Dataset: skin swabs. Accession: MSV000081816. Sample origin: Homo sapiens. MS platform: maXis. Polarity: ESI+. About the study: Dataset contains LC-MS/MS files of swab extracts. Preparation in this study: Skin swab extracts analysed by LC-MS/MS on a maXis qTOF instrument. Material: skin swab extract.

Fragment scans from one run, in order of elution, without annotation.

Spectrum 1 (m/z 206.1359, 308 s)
76.0742:994
103.0721:1133
170.1159:1547
177.1540:898
187.1435:1105
188.1375:1367
206.1354:10000

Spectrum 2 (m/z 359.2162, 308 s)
91.0515:493
103.0743:2347
113.0564:1536
165.0537:2174
193.1666:2145
224.2041:2290
269.1445:2610
313.1783:1652
316.9436:2231
321.2115:1624
339.2108:1218
339.2367:1768
357.2223:10000
359.2133:5737

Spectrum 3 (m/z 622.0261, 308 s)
89.0579:749
103.0789:742
133.0856:1146
149.0181:602
175.0961:543
177.1116:595
228.1315:800
245.2171:470
247.9063:565
289.9357:521
291.1989:558
311.9389:521
317.1700:492
329.2140:712
331.9724:514
336.2468:844
369.2100:521
375.0566:536
385.1019:470
399.0986:742
405.2765:485
430.2865:499
457.9710:507
458.1706:587
467.3197:499
480.6716:720
517.3131:565
527.3287:639
532.3817:485
540.0060:720
573.3536:727
575.2681:477
611.7974:507
619.4095:683
620.4117:925
622.0281:10000

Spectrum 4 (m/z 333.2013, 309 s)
105.0674:2847
138.9043:1281
145.0468:4702
163.0634:2494
175.0140:839
181.1180:795
184.0870:1655
199.1512:1281
211.1452:1302
229.1198:1434
239.1372:662
243.2060:4548
247.1387:1479
252.1806:1722
253.1921:2737
253.2515:1722
267.9988:1479
269.1858:1060
271.2018:4282
287.0773:1236
288.1711:1038
288.2029:1876
289.2028:2450
295.2886:1766
297.1925:795
299.1939:2781
301.2184:1479
311.0587:883
313.2220:1677
313.2461:1434
315.2008:1766
316.1901:1390
317.1578:1501
317.2170:1214
331.2184:1346
333.1998:10000

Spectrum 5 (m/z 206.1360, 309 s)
93.0674:1311
114.0524:1285
161.1372:1234
170.1166:2812
188.1246:1311
206.1339:10000

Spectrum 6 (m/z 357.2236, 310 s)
105.0671:5047
129.0509:6422
134.0895:6422
137.0936:3578
156.0660:6791
179.0970:6697
189.1682:7431
195.0590:8169
224.1965:4038
228.1206:8625
231.1302:4863
237.0511:4678
245.1484:8075
253.0879:5137
254.2034:2202
291.2372:4497
295.1971:3578
297.1198:5137
321.2626:3853
337.3450:4588
339.2025:7341
340.2050:7525
341.2178:8625
344.1521:6516
347.1852:10000

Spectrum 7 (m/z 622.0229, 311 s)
95.0859:508
156.9940:378
168.0990:665
177.1063:497
199.1216:524
203.1229:427
207.1190:410
221.1357:643
253.1921:378
275.1934:470
278.2225:427
281.1627:497
283.1665:464
285.9503:524
310.9981:573
314.2126:475
317.2194:470
318.2087:384
329.9503:394
331.2528:416
332.2257:410
333.9734:497
337.8596:421
357.2038:438
380.1936:421
402.1262:400
413.9760:492
427.2970:475
485.2787:416
562.9797:573
576.2745:427
583.7762:470
585.3881:573
619.3525:724
620.4009:1021
622.0288:10000

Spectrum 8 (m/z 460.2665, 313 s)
95.0869:802
105.0677:507
107.0877:410
109.1039:464
111.0413:500
119.0844:8931
120.0904:1140
121.0984:507
123.9416:513
124.1314:434
127.0352:676
129.0524:651
133.0687:935
135.0807:3076
143.1859:597
145.0963:416
147.0574:410
153.1266:706
161.1125:428
191.1281:434
198.1265:645
256.1208:645
275.0474:561
277.1086:989
281.1349:1996
288.1627:531
295.1144:398
319.2916:476
385.1271:416
405.2303:471
415.2150:10000
416.2104:2961
417.2261:591
421.1686:452
441.0620:609
460.2705:7056

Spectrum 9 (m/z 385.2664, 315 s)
133.0869:254
139.0885:301
153.0868:238
155.0815:325
157.0926:230
175.1043:1006
178.1205:202
185.0898:10000
186.0924:375
187.0878:249
191.1391:271
199.1490:249
203.0721:205
203.0995:4104
203.1323:208
203.1588:222
240.2517:232
249.1437:213
300.0246:216
341.2361:243
375.2423:213
385.2694:1887

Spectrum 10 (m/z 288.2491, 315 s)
88.0745:2489
93.0658:541
106.0836:6299
129.1031:1926
151.1088:1862
161.0939:1646
168.9701:1580
208.1538:1646
211.1134:1559
218.1516:1364
226.2131:1840
227.1954:1493
228.1820:1840
231.1365:1255
233.2280:541
234.1425:1407
241.1419:1537
241.1965:2532
247.1644:1710
260.2202:1537
270.1935:1688
271.1785:2380
288.2523:10000

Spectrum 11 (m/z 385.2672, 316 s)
179.0894:912
185.0918:10000
185.1245:1882
197.1196:970
203.1024:3992
203.1825:1046
235.1342:1825
267.2144:684
268.2072:989
293.1986:665
299.1868:1331
303.2596:1654
311.1967:1141
329.2096:456
341.2034:1122
343.0227:1273
345.1857:665
361.2285:912
368.3265:703
383.2888:570
385.2640:2891

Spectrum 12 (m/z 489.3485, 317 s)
87.0444:5210
125.0926:10000
134.1071:4851
151.1070:4670
154.1302:6465
170.0738:4072
175.1386:4612
185.0423:5508
189.1585:5391
191.1312:5151
201.1571:7124
207.1726:4670
213.1653:5088
220.1142:4192
229.1601:6348
230.2113:5508
247.1718:5151
256.2050:4192
257.1093:4612
259.2011:6289
279.2006:4011
293.2045:4192
296.2586:5508
346.1693:4250
401.2413:4790
406.3477:8984
409.8824:4851
423.2859:6826
429.2997:5088
435.3304:4431
451.0051:4192
471.3479:5029
473.3201:4250
486.3371:5151
487.3039:8921
489.3463:4910

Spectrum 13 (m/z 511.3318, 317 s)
93.0675:2574
110.1073:2670
147.0956:1987
193.1149:3355
201.1635:1596
206.0672:3321
222.0795:1498
224.1266:2931
228.1236:2247
229.1545:1791
233.1082:2215
251.0694:2963
256.1181:2801
276.1668:2281
280.1689:2345
308.7148:2215
325.1382:2703
329.1738:2215
341.2075:3453
381.2556:1791
387.2534:2150
405.1522:1531
428.3287:10000
429.3458:5991
439.2775:2215
453.1834:2899
455.3332:1889
465.2851:2638
470.3036:1954
477.2151:1694
477.7742:1628
478.8240:1694
481.2849:2116
487.8083:3062
509.2540:3321
509.3273:3745

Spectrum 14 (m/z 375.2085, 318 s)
89.0548:2507
115.0431:1653
125.1365:2673
133.0827:1791
163.0828:1598
179.0843:2341
191.1727:1570
194.1369:5591
224.9065:2067
231.1224:3306
245.0922:1295
247.1639:1818
249.7917:2341
253.2093:2700
259.1359:1791
260.0837:1405
265.2079:1929
269.2666:2810
270.2326:1763
271.2035:1295
273.2298:2260
276.0172:2534
283.1813:1322
284.2935:1984
307.2337:1488
314.1758:2534
314.2647:10000
315.2225:2039
330.1067:2122
333.1637:2231
333.2056:6362
358.2254:1322
359.2099:1708
373.2420:8511
373.3422:1625
375.2110:9561

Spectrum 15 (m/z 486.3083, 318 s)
108.0565:814
133.0824:2632
161.1282:1017
177.0842:843
185.1512:10000
186.1513:901
189.1302:1047
199.1416:1163
209.1799:901
212.2352:3677
213.1730:1047
213.2346:974
221.1055:974
223.1368:1221
256.0974:901
329.2026:828
339.1202:1323
357.1663:1395
359.2060:872
362.3238:1410
385.0823:988
406.3517:6162
406.7233:916
407.3475:2369
408.3552:2340
435.0664:945
443.6993:1105
446.1295:974
446.1969:828
462.1564:1163
462.5538:1075
467.0203:843
467.3122:1294
483.2766:930
484.2666:1744
484.3157:1177

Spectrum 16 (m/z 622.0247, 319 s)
87.0835:832
133.0849:1032
199.1578:1102
212.2319:1533
275.9128:742
295.1508:742
299.2691:1132
321.1620:942
323.1741:1082
326.1512:751
333.2472:822
352.9369:882
375.2101:851
393.9731:1132
410.2310:832
421.1883:801
455.9927:952
459.2857:862
519.7545:742
532.0226:842
539.4407:1252
540.0134:1593
540.4296:1423
562.6703:792
590.7814:832
600.8484:822
619.0615:1102
619.2830:932
619.3488:1132
619.4008:1733
619.9458:1002
620.3019:1633
620.3351:1062
620.3695:1032
620.4391:992
622.0269:10000

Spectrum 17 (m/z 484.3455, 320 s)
95.0840:2257
149.0213:1681
181.9790:2279
185.1298:1327
185.1518:10000
186.1548:1549
193.0500:1438
217.1053:1416
218.1055:1327
219.0766:1659
227.0993:2124
229.1770:1504
238.1072:2168
243.1432:2257
261.8705:1637
265.2130:1814
277.1346:1460
293.0783:1460
305.1885:1881
323.1962:1438
381.0321:1527
387.2223:1704
406.3470:1593
411.2666:2080
424.3163:1438
433.2573:1460
437.2654:1770
437.3341:1504
439.2820:2389
443.1191:1770
446.2048:1792
451.8516:1836
464.9450:2632
474.3020:2102
481.2498:1416
484.3412:4956

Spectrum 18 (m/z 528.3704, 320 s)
113.0619:1548
133.0876:1442
142.0529:1672
147.1154:1353
160.1156:1210
173.0792:1139
177.1082:3186
185.1511:10000
186.1545:3149
186.1834:1103
233.1942:1566
262.0800:1531
270.2478:1103
295.1046:1406
327.2475:1263
343.1280:943
355.1381:1282
364.7275:1050
369.3514:1512
389.7249:1512
400.9733:943
405.2043:978
413.2758:2081
414.2675:1103
419.2182:1192
437.2243:1477
483.3379:1085
491.3826:1085
495.2989:943
511.3525:3896
512.3405:1780
513.3420:961
525.2769:1032
525.3246:1494
526.3880:1619
526.8229:1121

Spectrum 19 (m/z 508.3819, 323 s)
95.0489:3589
133.0600:1841
133.0786:2546
144.1096:2761
159.1320:2729
193.1553:1871
194.1233:4509
195.1225:2271
210.1578:2271
239.1271:2239
245.1305:2025
258.0517:2423
273.1371:2484
275.0511:1932
277.2825:2117
291.1683:2056
314.2552:3650
314.2971:2239
315.2675:2271
319.1999:2883
325.1551:1810
354.1371:1810
358.2918:10000
359.2991:2852
402.3134:3958
421.2597:1810
446.3407:4172
451.3244:1902
452.2787:2944
454.2474:1993
456.3474:2271
470.2950:2086
487.3657:2147
490.3760:5981
491.3753:2976
508.3866:9600

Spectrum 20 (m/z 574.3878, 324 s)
87.0409:920
99.0774:842
99.9867:1075
103.0393:1097
125.0939:898
131.0664:754
133.0810:1175
135.0768:964
177.1116:776
185.1549:865
187.1553:831
216.1166:776
222.1671:676
241.1037:665
259.1501:942
273.1617:732
295.1303:687
298.0669:643
303.1535:1287
333.1503:621
333.2023:765
351.0537:876
371.1225:754
379.1767:1031
385.2173:1042
388.7672:765
515.1316:754
531.2419:798
538.3276:998
550.2916:765
554.3137:809
555.3255:909
559.3608:698
571.3530:920
572.3684:1320
574.3917:10000

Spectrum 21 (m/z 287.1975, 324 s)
171.0811:1989
171.1728:250
200.1540:1561
209.1254:913
213.1314:3784
215.1290:1134
227.1351:2239
228.1465:1267
269.1792:1090
270.1864:1149
270.2701:839
285.2169:781
287.1974:10000

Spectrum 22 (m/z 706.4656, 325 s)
89.0628:1609
91.0705:1207
97.1004:1334
133.0842:1719
169.0862:1536
203.0130:1554
219.0658:1261
227.2401:987
228.1043:1407
255.1527:1024
265.1731:1847
273.1646:1279
275.1118:1554
277.2041:1207
320.2336:1884
329.1233:1627
334.0985:1884
337.0908:1024
371.2487:1462
373.6711:1207
374.1605:969
385.0888:1279
412.1700:1078
414.1259:1536
417.2164:1261
419.3537:1298
439.2501:1353
444.2854:1060
481.2059:1279
524.2343:1207
538.3156:1974
681.4124:1865
700.7028:2194
702.8016:2377
704.5015:2981
706.4733:10000

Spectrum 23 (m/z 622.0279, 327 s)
87.0418:557
93.0668:592
133.0888:479
147.0980:443
204.1201:419
237.0828:497
253.2077:467
254.1218:706
276.9189:652
284.2526:629
291.1975:539
300.2869:557
305.1518:425
307.2258:437
309.0989:413
309.1962:640
309.9581:718
311.1192:1029
345.1388:461
359.2169:437
413.0838:646
417.0126:509
431.2686:437
477.9857:802
491.3428:575
518.3083:544
521.2439:515
540.0081:1268
565.3483:682
607.4066:467
615.7098:622
618.4211:994
619.3636:1024
619.4095:629
620.4118:521
622.0283:10000

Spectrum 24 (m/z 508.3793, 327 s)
89.0583:5972
107.0848:2549
135.1159:1481
161.1181:1407
177.1259:1383
196.0844:2622
199.1148:2549
215.1744:1820
217.1502:1554
225.1569:1554
226.2139:9634
227.1707:1967
228.1770:1407
239.1495:1869
254.2043:2598
265.1956:1893
269.2330:1530
274.1562:2402
274.2713:2063
275.2273:1335
282.2310:2014
304.1073:1577
305.2043:1724
316.2346:1456
347.2104:1602
349.7029:1869
387.1464:1505
397.2838:1577
399.2854:1893
411.2925:1771
447.3128:2063
464.3447:3423
472.2780:1359
492.2542:1335
506.3178:1407
508.3828:10000

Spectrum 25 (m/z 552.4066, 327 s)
87.0419:6084
89.0593:3665
97.0611:2563
99.0755:3062
115.0524:3096
131.0853:3523
133.0991:2527
135.1288:4448
143.1031:3062
171.1107:2739
173.1235:3523
185.0929:3486
191.1223:3167
195.1391:2917
201.1097:2668
208.1612:3416
215.1234:3452
226.2134:10000
231.1410:2988
235.1532:3486
242.1857:2527
244.1786:2883
268.1686:2491
269.1593:3167
328.7256:3274
446.3413:2527
449.1654:2739
454.9319:2668
479.2935:2705
487.3345:2668
516.3420:2491
522.2872:2419
536.3652:2812
538.3480:2668
545.3691:2739
552.4042:8789

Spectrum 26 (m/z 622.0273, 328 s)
87.0578:1565
105.0640:941
131.0643:1035
139.1135:953
177.1141:965
183.1323:800
193.0420:906
202.1147:1035
205.9883:812
228.1248:1141
268.9257:941
270.9071:1012
272.9476:776
279.1821:741
292.0020:1235
293.1919:870
300.2866:776
318.1226:941
321.1461:1035
325.1261:1212
331.9486:1129
336.1901:1129
340.2440:883
377.2161:930
383.2708:977
395.2483:812
433.9916:823
434.9863:823
436.2491:1494
479.3159:812
525.3201:870
540.0016:1705
549.2815:729
558.6534:753
600.3071:941
622.0297:10000

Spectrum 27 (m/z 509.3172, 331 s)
87.0395:8404
93.0709:9241
133.0834:6386
143.1370:5461
147.1080:6217
176.1324:6976
179.0660:6892
185.1127:5377
191.1153:6217
193.0437:6301
198.1002:7144
199.1657:7313
205.1395:4621
216.1352:6554
224.1727:7397
243.1543:8151
283.1758:4370
287.1494:4202
287.3146:5545
288.9860:9578
321.0857:5630
373.1240:6892
390.2241:7645
409.2181:4117
441.3946:7560
445.1670:4705
447.3081:3949
449.2574:5042
450.1999:3614
453.3313:10000
463.1420:6386
481.2769:4705
492.3636:5295
493.3446:4536
506.2231:5295
507.3084:5126

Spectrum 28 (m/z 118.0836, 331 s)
85.9437:1064
118.0850:10000

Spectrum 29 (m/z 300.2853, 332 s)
97.1089:406
104.0699:1169
107.0936:490
115.0726:1042
133.0941:658
135.1208:525
143.0917:735
147.1149:518
154.0759:728
155.0815:455
159.1151:1427
173.1259:693
173.1450:595
174.1346:427
197.1304:2225
202.1079:994
203.0863:525
205.0325:532
211.1478:1505
213.2262:462
222.1486:497
223.1481:427
225.1518:462
239.1431:553
253.1960:3506
254.1992:658
255.1990:588
257.1507:525
264.2023:616
267.1358:532
271.2839:672
281.1896:1022
282.2880:539
284.2112:616
298.2206:539
300.2871:10000

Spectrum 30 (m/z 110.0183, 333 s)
88.0209:10000

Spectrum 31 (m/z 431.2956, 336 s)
87.0342:883
117.0894:768
145.1046:715
158.0894:1609
161.1279:820
185.0667:746
191.1258:915
211.1690:757
212.2320:726
218.1681:789
219.1624:789
225.1471:726
228.1398:947
235.1649:988
270.2388:831
296.1802:726
299.1729:789
311.7275:894
328.2604:673
339.2267:967
346.2563:925
349.1383:789
353.1935:778
358.2859:841
391.1602:778
405.2827:694
408.2010:1167
413.3079:841
413.3797:673
414.3222:1010
416.2987:673
428.7599:1998
429.2747:1714
429.3146:715
429.7521:768
431.2979:10000

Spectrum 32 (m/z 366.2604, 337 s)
109.0954:1425
111.1158:2717
122.0660:1794
151.0917:2190
158.0806:4170
158.1084:2085
194.9324:1663
197.0970:1715
199.1611:1610
204.1118:2454
211.1109:1556
217.9556:1610
226.1456:2006
233.7979:1451
236.9579:2111
239.1164:2031
239.1448:1135
240.1471:2006
249.1428:1899
267.1233:1531
267.2329:3008
284.2141:3035
304.2245:1688
311.7286:1715
314.2312:1874
317.2043:1583
319.2285:1477
321.2686:1794
323.1212:1847
340.2774:2085
348.2533:5938
349.2557:3193
350.1877:2428
358.2981:4380
364.2003:2534
366.2582:10000

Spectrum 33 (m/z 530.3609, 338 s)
109.1002:410
127.0741:652
133.0843:546
162.1162:485
171.1198:773
212.1496:515
221.1351:660
228.1225:470
235.1333:485
247.2040:493
254.1737:645
273.2377:440
282.1237:523
283.2105:842
293.1833:554
323.2515:796
362.1743:493
381.2378:402
387.2544:424
397.2393:645
411.2529:432
413.2665:470
414.2563:508
471.3240:515
492.4073:599
494.3214:402
495.3109:462
504.8134:591
511.3694:637
512.3304:531
527.3264:432
528.3297:1282
528.3691:606
528.4288:751
528.6578:728
530.3632:10000

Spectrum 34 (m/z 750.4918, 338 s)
101.0599:330
117.0945:291
127.1074:284
131.0707:252
157.0732:226
196.0412:326
235.0532:210
249.1669:284
259.1065:197
267.1723:268
282.1083:210
319.2063:207
329.1956:216
331.2080:284
333.1789:236
335.1455:207
340.1261:226
357.9865:310
371.2275:265
391.1573:226
405.3000:204
430.2498:223
457.1427:249
475.2181:246
499.3206:239
502.2715:216
579.3150:197
619.3212:281
644.7075:278
653.2587:233
670.3966:246
703.4432:204
715.0370:330
739.6467:359
748.5317:449
750.4961:10000

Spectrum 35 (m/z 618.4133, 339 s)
89.0565:989
93.0660:654
101.0748:668
103.0327:612
115.0756:540
131.0716:825
133.0815:640
165.1085:519
177.1079:626
191.1220:605
216.9904:540
234.9805:619
249.1872:626
257.0685:697
286.2315:598
288.1889:818
290.2218:868
305.1467:462
317.1169:690
324.0852:825
347.2039:441
363.1939:726
407.2171:455
409.2635:505
411.1863:448
413.9712:505
418.0947:448
447.9946:491
485.3650:434
505.3150:491
528.1109:462
580.1378:562
616.3974:526
616.4686:676
616.5051:718
618.4171:10000

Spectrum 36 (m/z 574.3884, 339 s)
103.0753:651
117.0897:764
159.1371:717
171.1366:651
175.0929:953
200.1656:500
204.8512:660
214.1828:651
217.1969:679
221.1382:849
228.1177:585
232.9223:641
254.2413:632
275.1112:1151
280.1946:613
283.1573:736
296.2216:538
297.1964:849
320.1453:538
346.2074:688
409.1465:679
423.3773:604
431.1255:641
451.1003:519
470.2948:641
477.2782:538
481.0416:547
481.1487:509
492.5389:604
523.9523:613
537.3127:802
570.8109:623
572.3280:745
572.3932:726
572.4503:963
574.3908:10000

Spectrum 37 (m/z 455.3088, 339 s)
103.0775:6084
139.1084:4246
141.1261:4341
163.1079:3774
171.1374:4954
177.1060:3962
181.0135:3867
186.0995:3208
187.1480:4905
199.1687:6226
200.1716:4529
227.1851:5142
229.2182:4058
239.1702:3726
255.2137:3774
258.2734:3396
258.8243:3774
270.1461:4670
273.2552:5049
313.1750:7549
319.2233:3254
323.1815:4150
336.2271:3679
351.1751:3867
382.2947:3679
383.2705:3538
394.9671:4009
409.2560:3301
412.2979:4246
420.1484:5000
425.2939:4341
435.1081:4150
435.7202:3442
437.3093:8540
438.3081:3254
455.3052:10000

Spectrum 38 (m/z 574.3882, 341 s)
97.1042:933
133.0887:1104
147.1057:682
159.1010:752
169.0823:762
211.1976:772
225.1259:692
229.2213:662
241.1587:1053
255.2500:602
257.1395:692
258.2776:2717
259.1708:1033
264.2259:873
321.1248:853
325.1374:912
327.1811:862
348.1934:662
359.1771:602
368.2373:792
369.1666:672
371.2572:973
374.7626:943
412.1683:622
414.1566:722
427.2916:662
474.1189:732
475.3640:903
493.3063:803
521.4098:912
530.3145:893
559.3112:1183
572.2861:823
572.4326:1996
572.4822:632
574.3938:10000

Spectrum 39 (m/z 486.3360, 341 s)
109.0596:2896
129.1210:2966
130.0770:2379
153.0898:3242
166.0917:2413
174.0656:3413
175.1512:3655
187.1423:2035
229.1617:2483
232.1739:1931
235.1736:2241
247.1905:2035
249.1711:2449
254.2493:5415
256.2629:2449
261.2016:2690
293.1172:2241
303.2301:2035
316.2247:2413
345.1850:2413
353.1441:2069
355.2652:2379
366.2262:2137
399.1686:4827
403.2960:2173
405.3403:2725
412.2619:2345
413.2632:2311
417.1632:2759
423.1006:4138
424.1776:2966
433.3074:3000
467.3610:2311
469.8247:2793
484.3757:3103
486.3330:10000

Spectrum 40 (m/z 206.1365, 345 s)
159.1186:1093
165.1247:1126
170.1164:1735
178.1220:833
188.0074:597
188.1359:1104
189.0086:1081
206.1356:10000
